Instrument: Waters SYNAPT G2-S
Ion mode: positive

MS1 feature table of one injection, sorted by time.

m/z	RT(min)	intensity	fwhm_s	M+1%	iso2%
818.772	10.95	3.4e2	117	-	-
354.893	10.95	2.6e2	20	-	-
582.401	11.01	1.8e3	12	-	-
787.585	11.01	6.1e2	25	-	-
125.071	11.01	5.5e2	96	-	-
226.159	11.01	5.1e2	48	-	-
259.153	11.01	4.0e2	92	-	-
260.898	11.01	3.5e2	64	-	-
124.923	11.01	3.2e2	44	-	-
163.088	11.01	2.9e2	44	-	-
317.136	11.01	2.6e2	36	-	-
588.805	11.01	2.5e2	72	-	-
124.077	11.01	2.4e2	79	-	-
180.102	11.01	2.2e2	31	-	-
734.814	11.09	5.2e2	64	-	-
147.092	11.09	4.8e2	108	-	-
336.130	11.09	3.4e2	52	-	-
231.253	11.09	2.0e2	36	-	-
126.085	11.09	1.7e2	31	-	-
718.834	11.15	6.7e2	33	-	-
274.171	11.15	6.3e2	92	-	-
430.388	11.15	5.0e2	143	-	-
270.977	11.15	4.7e2	68	-	-
228.233	11.15	2.3e2	51	-	-
179.064	11.22	1.4e3	248	-	-
315.178	11.22	9.2e2	236	-	-
150.128	11.22	4.7e2	129	-	-
166.109	11.22	4.2e2	129	-	-
161.108	11.22	3.8e2	163	-	-
761.564	11.22	3.3e2	92	-	-
766.756	11.22	2.8e2	48	-	-
188.118	11.22	2.5e2	36	-	-
284.331	11.22	2.4e2	40	-	-
350.268	11.22	2.4e2	31	-	-
150.091	11.22	2.1e2	71	-	-
514.874	11.28	1.0e3	76	-	-
611.426	11.28	9.1e2	28	70	-
608.945	11.28	8.0e2	20	-	-
566.889	11.28	7.1e2	116	-	-
193.133	11.28	4.6e2	59	-	-
598.840	11.28	4.5e2	35	-	-
122.073	11.28	3.8e2	156	-	-
556.861	11.28	2.9e2	100	-	-
214.113	11.28	2.9e2	31	-	-
375.214	11.36	1.3e3	244	-	-
582.862	11.36	8.2e2	107	-	-
705.501	11.36	2.7e2	80	-	-
152.023	11.36	2.4e2	51	-	-
509.325	11.42	1.1e3	25	-	-
162.103	11.42	8.5e2	221	-	-
367.152	11.42	6.0e2	20	-	-
666.828	11.42	5.2e2	28	-	-
326.886	11.42	5.1e2	96	-	-
165.139	11.42	3.9e2	43	-	-
308.206	11.42	3.2e2	41	-	-
770.848	11.42	3.0e2	31	-	-
122.097	11.48	1.6e3	231	-	-
243.121	11.48	1.1e3	244	-	-
130.066	11.48	5.5e2	249	-	-
333.151	11.48	5.1e2	36	-	-
640.822	11.48	4.6e2	84	-	-
318.126	11.48	4.0e2	56	-	-
154.098	11.48	3.8e2	88	-	-
624.846	11.48	3.7e2	51	-	-
383.127	11.48	3.2e2	20	-	-
313.162	11.48	3.2e2	128	-	-
100.077	11.48	2.8e2	115	-	-
141.103	11.48	2.8e2	48	-	-
401.141	11.48	2.7e2	56	-	-
398.240	11.48	2.6e2	56	-	-
180.080	11.48	2.4e2	43	-	-
279.192	11.48	2.1e2	28	-	-
333.337	11.48	2.0e2	36	-	-
677.439	11.55	1.4e3	16	-	-
718.840	11.55	3.7e2	95	-	-
642.818	11.55	3.3e2	33	-	-
174.103	11.55	3.2e2	36	-	-
175.098	11.55	3.0e2	79	-	-
121.077	11.55	2.9e2	41	-	-
396.873	11.55	2.8e2	64	-	-
207.096	11.55	2.7e2	56	-	-
136.077	11.55	2.7e2	120	-	-
182.191	11.55	2.2e2	35	-	-
307.189	11.55	2.1e2	40	-	-
243.943	11.55	1.7e2	25	-	-
640.443	11.61	1.1e3	16	-	-
638.469	11.61	5.3e2	16	-	-
441.109	11.61	5.2e2	40	-	-
550.630	11.61	4.3e2	24	-	-
750.782	11.61	4.2e2	107	-	-
313.235	11.61	3.6e2	87	-	-
285.128	11.61	2.7e2	28	-	-
846.696	11.61	2.5e2	35	-	-
299.184	11.61	2.5e2	61	-	-
255.058	11.61	2.1e2	44	-	-
705.131	11.69	1.9e3	24	67	63
125.108	11.69	1.3e3	233	-	-
712.233	11.69	4.2e2	16	-	-
360.362	11.69	3.3e2	124	-	-
520.818	11.69	3.2e2	95	-	-
231.100	11.69	3.0e2	107	-	-
174.090	11.69	2.8e2	44	-	-
284.332	11.69	2.3e2	20	-	-
557.094	11.69	2.1e2	71	-	-
633.111	11.75	1.7e3	12	-	-
779.150	11.75	8.8e2	20	57	60
172.154	11.75	3.7e2	123	-	-
179.118	11.75	3.6e2	52	-	-
269.137	11.75	3.6e2	35	-	-
376.218	11.75	3.2e2	132	-	-
207.124	11.75	2.8e2	61	-	-
369.299	11.75	2.7e2	79	-	-
150.091	11.75	2.2e2	28	-	-
175.086	11.75	2.0e2	59	-	-
362.150	11.75	1.8e2	43	-	-
373.121	11.83	1.9e3	28	-	-
485.301	11.83	1.1e3	20	-	-
136.113	11.83	8.8e2	191	-	-
758.223	11.83	8.2e2	28	75	62
231.124	11.83	5.7e2	24	-	-
639.217	11.83	5.4e2	20	-	-
802.796	11.83	4.0e2	127	-	-
375.118	11.83	3.7e2	28	-	-
782.146	11.83	3.5e2	24	-	-
149.072	11.83	2.7e2	36	-	-
438.856	11.83	2.4e2	112	-	-
356.192	11.83	2.4e2	69	-	-
834.744	11.83	2.3e2	49	-	-
178.097	11.83	2.3e2	64	-	-
425.134	11.88	7.0e2	31	-	-
377.121	11.88	6.2e2	224	-	-
845.697	11.88	4.9e2	104	-	-
493.122	11.88	4.1e2	28	-	-
178.160	11.88	3.9e2	76	-	-
164.108	11.88	3.6e2	35	-	-
227.129	11.88	3.5e2	40	-	-
132.081	11.88	2.7e2	40	-	-
318.122	11.88	2.6e2	36	-	-
345.187	11.88	2.4e2	40	-	-
489.195	11.88	2.1e2	36	-	-
389.095	11.94	5.6e2	49	-	-
469.325	11.94	5.5e2	28	-	-
447.897	11.94	3.6e2	28	-	-
155.155	11.94	3.0e2	100	-	-
399.250	11.94	2.9e2	87	-	-
666.983	11.94	2.9e2	31	-	-
577.246	11.94	2.7e2	28	-	-
126.110	11.94	2.2e2	36	-	-
231.253	11.94	2.0e2	28	-	-
669.461	12.02	4.3e2	16	-	-
359.205	12.02	3.6e2	51	-	-
614.809	12.02	3.2e2	104	-	-
202.134	12.02	2.9e2	41	-	-
275.890	12.02	2.6e2	31	-	-
333.333	12.02	2.4e2	24	-	-
108.949	12.02	2.4e2	56	-	-
230.144	12.08	1.2e3	180	-	-
355.153	12.08	7.0e2	16	-	-
650.854	12.08	5.3e2	36	-	-
190.135	12.08	4.4e2	61	-	-
134.097	12.08	3.3e2	152	-	-
208.111	12.08	2.6e2	72	-	-
251.124	12.08	2.4e2	59	-	-
733.544	12.08	2.3e2	36	-	-
218.109	12.16	6.5e2	168	-	-
150.978	12.16	4.3e2	104	-	-
229.105	12.16	4.2e2	208	-	-
831.676	12.16	3.5e2	56	-	-
388.393	12.16	2.3e2	31	-	-
137.108	12.21	9.7e2	212	-	-
303.105	12.21	4.2e2	43	-	-
414.266	12.21	4.1e2	36	-	-
360.361	12.21	3.8e2	64	-	-
264.845	12.21	3.6e2	104	-	-
352.103	12.21	3.5e2	92	-	-
691.491	12.21	2.7e2	44	-	-
245.114	12.21	2.6e2	28	-	-
204.124	12.21	2.6e2	44	-	-
120.082	12.21	2.6e2	69	-	-
685.434	12.29	2.2e3	12	-	-
180.113	12.29	4.8e2	88	-	-
259.154	12.29	3.9e2	20	-	-
315.185	12.29	3.8e2	16	-	-
802.804	12.29	3.0e2	23	-	-
191.129	12.29	2.6e2	115	-	-
175.036	12.29	1.6e2	23	-	-
158.097	12.35	1.2e3	244	-	-
125.092	12.35	6.9e2	168	-	-
201.112	12.35	5.2e2	49	-	-
283.226	12.35	3.3e2	40	-	-
634.879	12.35	2.8e2	36	-	-
199.094	12.35	2.5e2	23	-	-
126.068	12.35	2.2e2	44	-	-
217.132	12.35	2.2e2	33	-	-
269.135	12.35	2.2e2	33	-	-
249.049	12.35	2.2e2	104	-	-
204.152	12.35	1.8e2	20	-	-
150.103	12.41	7.6e2	208	-	-
274.169	12.41	3.7e2	33	-	-
705.508	12.41	3.0e2	23	-	-
776.792	12.41	2.4e2	36	-	-
245.116	12.41	2.3e2	72	-	-
395.892	12.41	2.3e2	36	-	-
533.223	12.41	2.2e2	24	-	-
844.780	12.41	2.0e2	36	-	-
111.067	12.41	1.6e2	36	-	-
123.092	12.49	1.6e3	240	-	-
354.285	12.49	7.6e2	228	-	-
175.132	12.49	5.3e2	63	-	-
149.083	12.49	5.1e2	64	-	-
194.129	12.49	4.0e2	120	-	-
273.131	12.49	3.9e2	131	-	-
138.055	12.49	2.8e2	56	-	-
164.083	12.49	2.1e2	33	-	-
262.115	12.49	1.9e2	36	-	-
230.141	12.54	9.8e2	21	-	-
333.095	12.54	6.1e2	84	-	-
277.104	12.54	3.9e2	72	-	-
164.144	12.54	3.9e2	107	-	-
126.078	12.54	2.9e2	84	-	-
479.853	12.54	2.8e2	44	-	-
104.072	12.54	2.6e2	64	-	-
400.219	12.54	2.5e2	72	-	-
127.088	12.54	2.3e2	64	-	-
846.694	12.54	2.0e2	31	-	-
279.094	12.62	1.9e3	260	-	-
135.004	12.62	7.1e2	100	-	-
136.088	12.62	5.8e2	48	-	-
421.147	12.62	4.6e2	68	-	-
343.172	12.62	4.1e2	76	-	-
216.125	12.62	3.4e2	21	-	-
192.139	12.62	3.1e2	87	-	-
240.233	12.62	2.8e2	24	-	-
803.649	12.62	2.7e2	63	-	-
126.094	12.62	2.5e2	24	-	-
226.161	12.62	2.4e2	40	-	-
336.127	12.62	2.2e2	33	-	-
231.084	12.62	2.1e2	80	-	-
261.131	12.68	1.1e3	240	-	-
230.248	12.68	1.1e3	246	-	-
258.283	12.68	3.6e2	28	-	-
449.197	12.68	3.5e2	76	-	-
182.191	12.68	3.4e2	33	-	-
153.114	12.68	3.3e2	199	-	-
347.131	12.68	2.9e2	36	-	-
444.243	12.68	2.9e2	79	-	-
577.245	12.68	2.7e2	36	-	-
168.114	12.68	2.7e2	36	-	-
686.200	12.68	2.5e2	28	-	-
327.383	12.68	2.3e2	33	-	-
221.115	12.68	2.2e2	31	-	-
149.072	12.68	1.8e2	43	-	-
366.141	12.76	4.6e2	84	-	-
457.268	12.76	4.0e2	53	-	-
179.118	12.76	3.5e2	20	-	-
171.063	12.76	2.6e2	31	-	-
634.874	12.76	2.4e2	16	-	-
156.080	12.76	2.2e2	24	-	-
320.864	12.76	2.1e2	31	-	-
277.178	12.76	2.0e2	36	-	-
111.093	12.81	9.0e2	229	-	-
381.109	12.81	7.1e2	112	-	-
144.082	12.81	6.7e2	56	-	-
193.133	12.81	5.3e2	124	-	-
139.087	12.81	5.0e2	87	-	-
216.837	12.81	4.2e2	107	-	-
350.265	12.81	3.5e2	72	-	-
191.028	12.81	2.2e2	28	-	-
221.161	12.81	2.1e2	39	-	-
345.186	12.81	2.1e2	28	-	-
149.109	12.87	4.7e2	39	-	-
157.085	12.87	4.3e2	144	-	-
153.103	12.87	3.8e2	175	-	-
262.111	12.87	2.6e2	44	-	-
231.253	12.87	2.1e2	33	-	-
110.072	12.95	7.7e2	208	-	-
259.116	12.95	4.6e2	204	-	-
257.101	12.95	3.5e2	24	-	-
293.173	12.95	2.9e2	44	-	-
192.114	12.95	2.6e2	41	-	-
483.179	13.01	1.4e3	25	-	-
147.093	13.01	4.4e2	44	-	-
289.124	13.01	4.2e2	25	-	-
258.138	13.01	3.3e2	84	-	-
175.954	13.01	3.2e2	25	-	-
164.106	13.01	2.4e2	39	-	-
467.205	13.09	1.9e3	25	19	-
138.103	13.09	1.2e3	196	-	-
177.114	13.09	5.7e2	68	-	-
399.178	13.09	5.2e2	21	-	-
167.118	13.09	3.4e2	48	-	-
163.124	13.09	3.4e2	136	-	-
187.144	13.09	2.9e2	35	-	-
160.088	13.09	2.9e2	44	-	-
184.889	13.14	1.0e3	23	-	-
107.968	13.14	8.4e2	32	-	-
250.869	13.14	7.1e2	23	-	-
331.210	13.14	6.9e2	63	-	-
139.124	13.14	5.7e2	188	-	-
479.850	13.14	5.4e2	35	-	-
405.176	13.14	4.5e2	40	-	-
218.919	13.14	4.4e2	107	-	-
174.103	13.14	3.1e2	36	-	-
248.871	13.22	1.4e3	23	-	-
351.100	13.22	1.3e3	71	-	-
148.088	13.22	1.2e3	117	-	-
761.570	13.22	1.2e3	23	-	-
384.846	13.22	8.9e2	15	-	-
139.915	13.22	8.6e2	32	-	-
123.942	13.22	8.6e2	35	-	-
504.845	13.22	7.5e2	15	-	-
200.863	13.22	7.2e2	48	-	-
112.896	13.22	7.0e2	79	-	-
452.833	13.22	6.4e2	15	-	-
698.774	13.22	5.9e2	15	-	-
684.203	13.22	5.5e2	15	-	-
264.844	13.22	5.2e2	20	-	-
454.830	13.22	5.0e2	15	-	-
614.809	13.22	5.0e2	16	-	-
290.074	13.22	4.7e2	188	-	-
386.844	13.22	4.6e2	12	-	-
275.890	13.22	4.2e2	20	-	-
831.680	13.22	4.1e2	16	-	-
268.851	13.22	4.1e2	84	-	-
745.593	13.22	3.3e2	28	-	-
373.222	13.22	3.0e2	60	-	-
221.165	13.22	2.3e2	45	-	-
144.983	13.28	2.0e3	188	-	-
213.111	13.28	1.9e3	64	-	-
368.872	13.28	1.8e3	12	-	-
105.955	13.28	1.7e3	148	-	-
530.849	13.28	1.6e3	12	-	-
439.150	13.28	1.6e3	20	-	-
326.887	13.28	1.6e3	12	-	-
436.859	13.28	1.6e3	15	-	-
216.923	13.28	1.5e3	20	-	-
274.873	13.28	1.5e3	15	-	-
352.898	13.28	1.5e3	15	-	-
165.114	13.28	1.4e3	28	-	-
429.241	13.28	1.2e3	60	-	-
190.913	13.28	1.2e3	20	-	-
640.818	13.28	1.1e3	12	-	-
100.113	13.28	1.0e3	24	-	-
410.849	13.28	1.0e3	20	-	-
792.766	13.28	1.0e3	12	-	-
166.098	13.28	9.0e2	213	-	-
234.894	13.28	9.0e2	28	-	-
146.981	13.28	8.6e2	84	-	-
189.114	13.28	7.4e2	28	-	-
396.873	13.28	6.8e2	15	-	-
520.822	13.28	6.6e2	12	-	-
370.868	13.28	6.4e2	15	-	-
667.829	13.28	6.4e2	20	-	-
556.861	13.28	6.1e2	15	-	-
438.856	13.28	6.0e2	15	-	-
683.811	13.28	5.9e2	15	-	-
403.110	13.28	5.7e2	15	-	-
691.493	13.28	5.4e2	15	-	-
546.820	13.28	5.3e2	15	-	-
103.076	13.28	5.2e2	140	-	-
794.764	13.28	5.0e2	20	-	-
342.862	13.28	4.3e2	23	-	-
588.805	13.28	4.0e2	15	-	-
152.083	13.28	3.6e2	104	-	-
175.098	13.28	3.0e2	60	-	-
247.166	13.34	1.5e3	15	-	-
292.073	13.34	2.6e2	97	-	-
133.064	13.42	1.5e3	17	-	-
206.887	13.42	4.8e2	17	-	-
118.066	13.42	4.5e2	40	-	-
108.962	13.48	2.0e3	16	-	-
197.917	13.48	1.6e3	16	-	-
122.965	13.48	1.3e3	20	-	-
125.965	13.48	9.4e2	16	-	-
154.968	13.48	5.4e2	28	-	-
258.862	13.48	5.1e2	36	-	-
241.884	13.56	1.1e3	12	-	-
230.890	13.69	1.1e3	31	-	-
258.889	13.69	7.4e2	31	-	-
139.964	13.69	3.3e2	52	-	-
160.953	13.69	3.1e2	36	-	-
158.003	13.69	2.3e2	16	-	-
124.957	13.75	1.1e3	60	-	-
115.980	13.75	5.1e2	36	-	-
145.930	13.75	4.3e2	47	-	-
347.816	13.75	4.0e2	43	-	-
127.980	13.75	3.8e2	32	-	-
116.927	13.75	2.9e2	55	-	-
240.893	13.75	2.7e2	28	-	-
140.972	13.75	2.0e2	43	-	-
172.978	13.81	2.2e3	32	-	-
247.892	13.81	1.2e3	63	-	-
111.969	13.81	1.2e3	51	-	-
223.907	13.81	1.2e3	44	-	-
217.860	13.81	6.5e2	28	-	-
155.959	13.81	5.5e2	23	-	-
149.956	13.81	5.4e2	39	-	-
173.982	13.81	5.1e2	43	-	-
196.411	13.81	4.7e2	23	-	-
124.977	13.81	4.2e2	15	-	-
